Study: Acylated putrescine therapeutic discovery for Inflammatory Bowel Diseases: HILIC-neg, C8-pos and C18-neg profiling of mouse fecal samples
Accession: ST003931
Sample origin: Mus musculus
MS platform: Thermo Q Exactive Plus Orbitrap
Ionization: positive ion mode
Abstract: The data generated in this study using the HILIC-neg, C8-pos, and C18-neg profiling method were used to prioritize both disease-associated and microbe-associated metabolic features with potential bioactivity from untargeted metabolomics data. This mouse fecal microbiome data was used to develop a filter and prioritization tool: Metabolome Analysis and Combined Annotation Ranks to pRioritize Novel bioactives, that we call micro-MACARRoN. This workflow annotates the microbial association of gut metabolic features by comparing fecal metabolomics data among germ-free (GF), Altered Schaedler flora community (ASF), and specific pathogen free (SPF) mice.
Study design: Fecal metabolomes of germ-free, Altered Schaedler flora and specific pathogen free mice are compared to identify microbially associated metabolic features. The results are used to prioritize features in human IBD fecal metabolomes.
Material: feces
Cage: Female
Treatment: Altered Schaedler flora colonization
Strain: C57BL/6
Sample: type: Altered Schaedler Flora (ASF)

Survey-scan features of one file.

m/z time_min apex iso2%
530.404 8.10 5.6e5 -
777.505 8.10 3.9e5 -
552.535 8.10 3.9e5 -
717.544 8.10 3.1e5 -
444.420 8.10 1.8e6 7
715.868 8.10 1.7e6 -
779.241 8.10 1.2e6 -
588.940 8.10 1.0e6 -
722.553 8.10 5.0e5 -
799.489 8.10 4.7e5 -
589.191 8.10 1.2e6 -
668.619 8.10 9.4e5 -
658.734 8.10 7.9e5 -
965.608 8.10 4.8e5 -
857.290 8.10 4.5e5 -
409.383 8.11 1.6e6 -
647.727 8.11 8.9e5 -
780.245 8.11 6.5e5 -
1043.775 8.11 5.2e5 -
702.531 8.11 4.4e5 -
799.532 8.11 3.9e5 -
958.646 8.11 1.5e6 21
638.608 8.11 3.9e5 -
964.605 8.12 1.5e6 -
589.441 8.12 8.7e5 -
702.196 8.12 1.2e6 -
506.493 8.12 1.1e6 -
740.565 8.12 1.1e6 -
546.486 8.12 1.1e6 -
676.491 8.12 8.8e5 -
577.933 8.12 8.3e5 -
1042.772 8.12 6.3e5 -
857.959 8.12 4.9e5 -
669.622 8.12 4.3e5 -
659.235 8.12 3.7e5 -
764.566 8.13 1.5e6 -
765.569 8.13 6.2e5 -
647.476 8.13 6.2e5 -
665.495 8.13 1.7e6 -
804.554 8.13 9.4e5 -
